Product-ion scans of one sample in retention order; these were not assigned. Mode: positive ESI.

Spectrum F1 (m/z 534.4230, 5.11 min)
mz:102.055 relInt:3 / mz:116.968 relInt:100 / mz:134.978 relInt:10 / mz:152.989 relInt:4 / mz:195.036 relInt:92
mz:237.083 relInt:99 / mz:238.087 relInt:4 / mz:298.347 relInt:42 / mz:299.349 relInt:4

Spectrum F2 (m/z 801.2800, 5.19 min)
mz:92.021 relInt:27 / mz:116.968 relInt:7 / mz:195.037 relInt:6 / mz:217.018 relInt:9 / mz:277.131 relInt:8
mz:309.121 relInt:100 / mz:321.121 relInt:9 / mz:467.033 relInt:6 / mz:607.254 relInt:71 / mz:774.254 relInt:5

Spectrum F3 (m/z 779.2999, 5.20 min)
mz:116.968 relInt:21 / mz:195.036 relInt:27 / mz:298.347 relInt:10 / mz:299.139 relInt:100 / mz:463.160 relInt:3

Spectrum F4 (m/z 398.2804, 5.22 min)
mz:55.055 relInt:4 / mz:73.066 relInt:4 / mz:90.055 relInt:4 / mz:115.076 relInt:15 / mz:132.077 relInt:6
mz:348.287 relInt:5 / mz:362.302 relInt:100 / mz:363.307 relInt:6 / mz:381.341 relInt:4 / mz:398.281 relInt:33

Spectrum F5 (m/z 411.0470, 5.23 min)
mz:104.071 relInt:16 / mz:146.092 relInt:32 / mz:217.018 relInt:100

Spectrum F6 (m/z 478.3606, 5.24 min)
mz:116.968 relInt:54 / mz:195.036 relInt:100 / mz:284.331 relInt:21

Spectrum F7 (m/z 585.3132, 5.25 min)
mz:116.968 relInt:60 / mz:195.036 relInt:86 / mz:271.144 relInt:6 / mz:299.139 relInt:100 / mz:300.142 relInt:10

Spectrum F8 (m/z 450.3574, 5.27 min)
mz:57.071 relInt:5 / mz:59.061 relInt:17 / mz:60.082 relInt:100 / mz:71.086 relInt:6 / mz:81.071 relInt:4
mz:149.023 relInt:23 / mz:167.034 relInt:4

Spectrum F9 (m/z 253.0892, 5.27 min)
mz:59.061 relInt:100 / mz:108.927 relInt:31 / mz:116.968 relInt:50 / mz:126.937 relInt:6 / mz:132.963 relInt:10
mz:150.956 relInt:5 / mz:168.984 relInt:22 / mz:193.003 relInt:4 / mz:195.036 relInt:52 / mz:211.031 relInt:4

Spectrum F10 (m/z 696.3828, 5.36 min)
mz:59.061 relInt:100 / mz:60.082 relInt:57 / mz:83.050 relInt:3 / mz:89.060 relInt:6 / mz:92.022 relInt:9
mz:195.037 relInt:5 / mz:270.316 relInt:5 / mz:449.147 relInt:9 / mz:637.304 relInt:44 / mz:638.307 relInt:3

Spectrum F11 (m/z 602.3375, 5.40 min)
mz:81.019 relInt:74 / mz:94.027 relInt:23 / mz:206.152 relInt:11 / mz:217.018 relInt:100 / mz:221.175 relInt:79
mz:250.177 relInt:81 / mz:266.173 relInt:34 / mz:362.301 relInt:13 / mz:406.291 relInt:12 / mz:408.311 relInt:13

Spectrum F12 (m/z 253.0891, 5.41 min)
mz:59.061 relInt:100 / mz:108.927 relInt:15 / mz:116.968 relInt:43 / mz:132.963 relInt:4 / mz:168.984 relInt:11
mz:195.036 relInt:43

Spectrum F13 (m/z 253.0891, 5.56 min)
mz:59.061 relInt:100 / mz:108.927 relInt:26 / mz:116.968 relInt:46 / mz:126.937 relInt:4 / mz:132.963 relInt:9
mz:150.956 relInt:3 / mz:168.984 relInt:19 / mz:195.036 relInt:46

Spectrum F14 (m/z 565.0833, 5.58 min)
mz:89.060 relInt:7 / mz:116.968 relInt:60 / mz:118.984 relInt:4 / mz:133.086 relInt:3 / mz:195.036 relInt:100
mz:268.949 relInt:7 / mz:310.996 relInt:6 / mz:329.007 relInt:8 / mz:371.054 relInt:68 / mz:372.058 relInt:4

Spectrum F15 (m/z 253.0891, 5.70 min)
mz:59.061 relInt:100 / mz:108.927 relInt:5 / mz:116.968 relInt:37 / mz:195.036 relInt:45

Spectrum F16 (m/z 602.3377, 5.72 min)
mz:81.019 relInt:49 / mz:94.027 relInt:15 / mz:104.107 relInt:12 / mz:150.089 relInt:7 / mz:217.018 relInt:100
mz:220.167 relInt:8 / mz:221.175 relInt:68 / mz:250.178 relInt:58 / mz:266.172 relInt:17 / mz:362.303 relInt:11

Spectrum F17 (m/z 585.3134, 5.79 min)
mz:116.968 relInt:64 / mz:134.979 relInt:3 / mz:195.036 relInt:100 / mz:299.139 relInt:10

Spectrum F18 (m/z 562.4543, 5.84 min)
mz:86.097 relInt:4 / mz:104.107 relInt:18 / mz:184.073 relInt:3 / mz:200.237 relInt:4 / mz:368.425 relInt:100
mz:369.428 relInt:11

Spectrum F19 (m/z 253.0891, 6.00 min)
mz:59.061 relInt:100 / mz:108.927 relInt:28 / mz:116.968 relInt:45 / mz:126.937 relInt:5 / mz:132.963 relInt:9
mz:168.984 relInt:20 / mz:195.036 relInt:45

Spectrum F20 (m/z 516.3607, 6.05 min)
mz:57.071 relInt:5 / mz:59.061 relInt:94 / mz:60.082 relInt:33 / mz:289.099 relInt:18 / mz:345.162 relInt:42
mz:401.224 relInt:100 / mz:402.228 relInt:8 / mz:457.287 relInt:60 / mz:458.290 relInt:8 / mz:516.363 relInt:13

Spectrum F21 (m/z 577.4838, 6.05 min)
mz:69.071 relInt:36 / mz:81.071 relInt:49 / mz:83.086 relInt:27 / mz:95.086 relInt:35 / mz:97.102 relInt:27
mz:119.086 relInt:27 / mz:121.101 relInt:25 / mz:147.117 relInt:60 / mz:184.074 relInt:32 / mz:577.488 relInt:100

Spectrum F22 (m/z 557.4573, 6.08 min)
mz:67.055 relInt:28 / mz:81.071 relInt:36 / mz:83.086 relInt:15 / mz:95.086 relInt:95 / mz:100.113 relInt:16
mz:107.086 relInt:19 / mz:109.102 relInt:27 / mz:119.086 relInt:18 / mz:121.101 relInt:20 / mz:557.462 relInt:100

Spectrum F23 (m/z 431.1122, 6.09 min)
mz:116.968 relInt:100 / mz:134.979 relInt:7 / mz:174.149 relInt:9 / mz:195.036 relInt:93 / mz:237.083 relInt:70
mz:413.341 relInt:10

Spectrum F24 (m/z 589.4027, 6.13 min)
mz:120.081 relInt:100 / mz:180.102 relInt:46 / mz:339.249 relInt:6 / mz:382.310 relInt:5 / mz:410.305 relInt:7

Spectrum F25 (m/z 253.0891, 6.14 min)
mz:59.061 relInt:100 / mz:108.927 relInt:22 / mz:116.968 relInt:39 / mz:126.937 relInt:4 / mz:132.963 relInt:7
mz:168.984 relInt:13 / mz:195.036 relInt:45

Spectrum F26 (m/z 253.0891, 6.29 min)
mz:59.061 relInt:100 / mz:108.927 relInt:33 / mz:116.968 relInt:48 / mz:126.937 relInt:3 / mz:132.963 relInt:9
mz:168.984 relInt:23 / mz:193.002 relInt:3 / mz:195.036 relInt:42 / mz:211.031 relInt:4

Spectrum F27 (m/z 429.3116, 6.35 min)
mz:165.093 relInt:13 / mz:376.319 relInt:6 / mz:377.323 relInt:4 / mz:390.334 relInt:100 / mz:391.337 relInt:55
mz:392.341 relInt:14 / mz:429.311 relInt:24

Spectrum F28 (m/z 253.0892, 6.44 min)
mz:59.061 relInt:100 / mz:92.022 relInt:3 / mz:108.927 relInt:30 / mz:116.968 relInt:48 / mz:126.937 relInt:6
mz:132.963 relInt:10 / mz:168.984 relInt:24 / mz:195.036 relInt:43

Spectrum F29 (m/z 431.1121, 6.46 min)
mz:60.082 relInt:4 / mz:95.086 relInt:3 / mz:98.097 relInt:4 / mz:116.968 relInt:100 / mz:134.979 relInt:8
mz:152.989 relInt:4 / mz:174.149 relInt:12 / mz:195.036 relInt:85 / mz:237.083 relInt:81 / mz:413.341 relInt:4

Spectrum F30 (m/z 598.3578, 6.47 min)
mz:59.061 relInt:3 / mz:60.082 relInt:4 / mz:73.029 relInt:5 / mz:83.086 relInt:3 / mz:89.060 relInt:5
mz:116.968 relInt:62 / mz:137.060 relInt:5 / mz:195.036 relInt:100

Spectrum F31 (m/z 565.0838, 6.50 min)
mz:89.060 relInt:8 / mz:116.968 relInt:66 / mz:118.984 relInt:4 / mz:184.856 relInt:4 / mz:195.036 relInt:100
mz:268.950 relInt:7 / mz:310.996 relInt:5 / mz:329.007 relInt:10 / mz:371.054 relInt:65 / mz:372.057 relInt:4

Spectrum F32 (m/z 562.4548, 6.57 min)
mz:116.968 relInt:78 / mz:134.979 relInt:11 / mz:152.989 relInt:3 / mz:195.036 relInt:95 / mz:237.083 relInt:100
mz:326.378 relInt:32 / mz:327.381 relInt:3 / mz:368.426 relInt:14

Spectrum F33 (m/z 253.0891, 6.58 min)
mz:59.061 relInt:100 / mz:108.927 relInt:27 / mz:116.968 relInt:48 / mz:126.937 relInt:6 / mz:132.963 relInt:10
mz:150.956 relInt:3 / mz:168.984 relInt:22 / mz:195.036 relInt:43 / mz:211.032 relInt:3

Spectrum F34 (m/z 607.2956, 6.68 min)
mz:60.082 relInt:4 / mz:89.060 relInt:14 / mz:92.022 relInt:3 / mz:195.035 relInt:4 / mz:217.018 relInt:100
mz:218.019 relInt:7 / mz:301.141 relInt:4 / mz:413.266 relInt:55

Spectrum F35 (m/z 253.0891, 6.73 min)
mz:59.061 relInt:100 / mz:108.927 relInt:22 / mz:116.968 relInt:43 / mz:126.937 relInt:5 / mz:132.963 relInt:7
mz:168.984 relInt:15 / mz:195.036 relInt:48

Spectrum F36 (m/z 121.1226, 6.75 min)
mz:53.003 relInt:87 / mz:59.050 relInt:66 / mz:60.045 relInt:62 / mz:65.039 relInt:100 / mz:67.990 relInt:42
mz:73.010 relInt:36 / mz:79.055 relInt:44 / mz:93.070 relInt:82 / mz:104.071 relInt:64

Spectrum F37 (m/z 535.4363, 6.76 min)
mz:59.061 relInt:26 / mz:67.055 relInt:35 / mz:69.071 relInt:38 / mz:81.071 relInt:47 / mz:83.050 relInt:29
mz:95.086 relInt:43 / mz:111.044 relInt:79 / mz:115.076 relInt:32 / mz:517.425 relInt:31 / mz:535.434 relInt:100

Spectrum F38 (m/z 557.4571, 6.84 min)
mz:59.061 relInt:21 / mz:67.055 relInt:24 / mz:69.071 relInt:20 / mz:81.070 relInt:30 / mz:83.086 relInt:20
mz:95.086 relInt:37 / mz:107.086 relInt:17 / mz:109.102 relInt:23 / mz:317.207 relInt:16 / mz:557.451 relInt:100

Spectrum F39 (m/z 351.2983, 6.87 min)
mz:62.983 relInt:12 / mz:83.022 relInt:100 / mz:110.060 relInt:7 / mz:123.024 relInt:6 / mz:191.098 relInt:8
mz:212.086 relInt:6 / mz:281.132 relInt:9 / mz:291.266 relInt:17 / mz:324.151 relInt:46 / mz:351.298 relInt:74

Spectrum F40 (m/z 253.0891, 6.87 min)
mz:59.061 relInt:100 / mz:108.927 relInt:14 / mz:116.968 relInt:41 / mz:132.963 relInt:4 / mz:168.984 relInt:9
mz:195.036 relInt:40

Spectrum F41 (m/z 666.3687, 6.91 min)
mz:57.070 relInt:12 / mz:147.117 relInt:10 / mz:223.052 relInt:27 / mz:279.114 relInt:13 / mz:433.153 relInt:11
mz:453.122 relInt:9 / mz:509.186 relInt:18 / mz:621.310 relInt:100 / mz:622.314 relInt:16 / mz:666.368 relInt:23

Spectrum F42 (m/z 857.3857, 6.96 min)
mz:116.968 relInt:97 / mz:134.979 relInt:8 / mz:152.989 relInt:5 / mz:195.036 relInt:100 / mz:236.167 relInt:3
mz:237.083 relInt:94 / mz:238.086 relInt:3

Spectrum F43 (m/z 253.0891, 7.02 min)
mz:59.061 relInt:100 / mz:108.927 relInt:8 / mz:116.968 relInt:40 / mz:168.984 relInt:6 / mz:195.036 relInt:43

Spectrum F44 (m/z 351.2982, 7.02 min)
mz:62.982 relInt:6 / mz:83.022 relInt:100 / mz:83.061 relInt:6 / mz:123.024 relInt:7 / mz:212.087 relInt:5
mz:268.298 relInt:9 / mz:281.133 relInt:9 / mz:291.265 relInt:16 / mz:324.151 relInt:46 / mz:351.298 relInt:64

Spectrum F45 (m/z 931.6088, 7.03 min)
mz:223.052 relInt:33 / mz:268.300 relInt:52 / mz:271.205 relInt:9 / mz:279.114 relInt:13 / mz:311.306 relInt:12
mz:433.154 relInt:9 / mz:453.122 relInt:12 / mz:509.186 relInt:17 / mz:621.310 relInt:100 / mz:622.313 relInt:12

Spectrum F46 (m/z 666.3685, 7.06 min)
mz:57.071 relInt:12 / mz:147.117 relInt:10 / mz:223.052 relInt:28 / mz:279.114 relInt:12 / mz:433.155 relInt:10
mz:453.123 relInt:9 / mz:509.186 relInt:19 / mz:621.310 relInt:100 / mz:622.313 relInt:13 / mz:666.369 relInt:23

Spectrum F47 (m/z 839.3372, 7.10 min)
mz:165.031 relInt:7 / mz:217.018 relInt:40 / mz:353.188 relInt:4 / mz:645.308 relInt:100 / mz:646.311 relInt:14

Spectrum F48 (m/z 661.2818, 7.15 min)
mz:69.949 relInt:2 / mz:92.021 relInt:14 / mz:116.969 relInt:2 / mz:127.096 relInt:2 / mz:195.035 relInt:2
mz:661.288 relInt:100

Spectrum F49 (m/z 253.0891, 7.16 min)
mz:59.061 relInt:100 / mz:108.927 relInt:28 / mz:116.968 relInt:47 / mz:126.937 relInt:5 / mz:132.963 relInt:6
mz:168.984 relInt:21 / mz:193.003 relInt:3 / mz:195.036 relInt:42

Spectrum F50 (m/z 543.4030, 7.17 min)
mz:57.071 relInt:2 / mz:59.061 relInt:2 / mz:60.082 relInt:3 / mz:92.018 relInt:3 / mz:92.024 relInt:4
mz:102.092 relInt:2 / mz:260.329 relInt:2 / mz:263.161 relInt:11 / mz:265.177 relInt:12 / mz:543.402 relInt:100

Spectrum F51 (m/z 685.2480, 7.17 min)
mz:59.061 relInt:3 / mz:92.023 relInt:10 / mz:117.011 relInt:7 / mz:317.035 relInt:15 / mz:333.067 relInt:9
mz:351.077 relInt:9 / mz:643.295 relInt:15 / mz:644.296 relInt:16 / mz:645.307 relInt:57 / mz:685.247 relInt:100

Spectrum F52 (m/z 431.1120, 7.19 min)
mz:60.082 relInt:25 / mz:92.023 relInt:7 / mz:116.968 relInt:100 / mz:134.979 relInt:9 / mz:195.036 relInt:76
mz:237.083 relInt:73 / mz:268.301 relInt:9 / mz:413.341 relInt:9

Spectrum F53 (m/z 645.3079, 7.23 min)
mz:73.029 relInt:2 / mz:92.023 relInt:2 / mz:107.068 relInt:2 / mz:165.032 relInt:10 / mz:184.074 relInt:4
mz:195.037 relInt:2 / mz:293.128 relInt:3 / mz:353.187 relInt:4 / mz:562.014 relInt:2 / mz:645.308 relInt:100

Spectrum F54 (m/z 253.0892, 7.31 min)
mz:59.061 relInt:100 / mz:108.927 relInt:25 / mz:116.968 relInt:43 / mz:126.937 relInt:4 / mz:132.963 relInt:6
mz:168.984 relInt:20 / mz:195.036 relInt:45 / mz:211.031 relInt:3

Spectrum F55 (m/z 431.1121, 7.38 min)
mz:58.066 relInt:5 / mz:60.082 relInt:12 / mz:92.022 relInt:4 / mz:116.968 relInt:100 / mz:134.978 relInt:11
mz:195.036 relInt:84 / mz:237.083 relInt:83 / mz:268.300 relInt:13 / mz:358.310 relInt:4 / mz:413.341 relInt:13

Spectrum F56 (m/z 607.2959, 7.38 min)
mz:89.060 relInt:8 / mz:116.968 relInt:4 / mz:195.036 relInt:4 / mz:217.018 relInt:100 / mz:218.021 relInt:8
mz:301.142 relInt:5 / mz:326.163 relInt:20 / mz:413.266 relInt:52 / mz:414.271 relInt:4 / mz:590.409 relInt:35

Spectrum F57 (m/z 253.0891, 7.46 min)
mz:59.061 relInt:100 / mz:81.070 relInt:3 / mz:108.927 relInt:31 / mz:116.968 relInt:46 / mz:126.937 relInt:4
mz:132.963 relInt:9 / mz:168.984 relInt:22 / mz:195.036 relInt:43

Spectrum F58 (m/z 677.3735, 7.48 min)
mz:92.021 relInt:4 / mz:116.968 relInt:3 / mz:217.018 relInt:27 / mz:246.159 relInt:7 / mz:260.175 relInt:10
mz:483.345 relInt:100 / mz:484.349 relInt:13

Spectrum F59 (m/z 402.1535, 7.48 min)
mz:70.053 relInt:14 / mz:83.061 relInt:15 / mz:92.022 relInt:11 / mz:173.021 relInt:12 / mz:212.069 relInt:10
mz:216.063 relInt:5 / mz:241.095 relInt:15 / mz:374.147 relInt:100 / mz:375.151 relInt:12 / mz:402.154 relInt:15

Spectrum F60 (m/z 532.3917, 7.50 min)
mz:59.061 relInt:100 / mz:60.082 relInt:37 / mz:249.067 relInt:25 / mz:305.130 relInt:42 / mz:361.192 relInt:76
mz:362.195 relInt:6 / mz:417.255 relInt:30 / mz:473.318 relInt:62 / mz:474.320 relInt:5 / mz:532.391 relInt:10

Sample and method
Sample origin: Homo sapiens
Instrument: Q-Exactive MS
Study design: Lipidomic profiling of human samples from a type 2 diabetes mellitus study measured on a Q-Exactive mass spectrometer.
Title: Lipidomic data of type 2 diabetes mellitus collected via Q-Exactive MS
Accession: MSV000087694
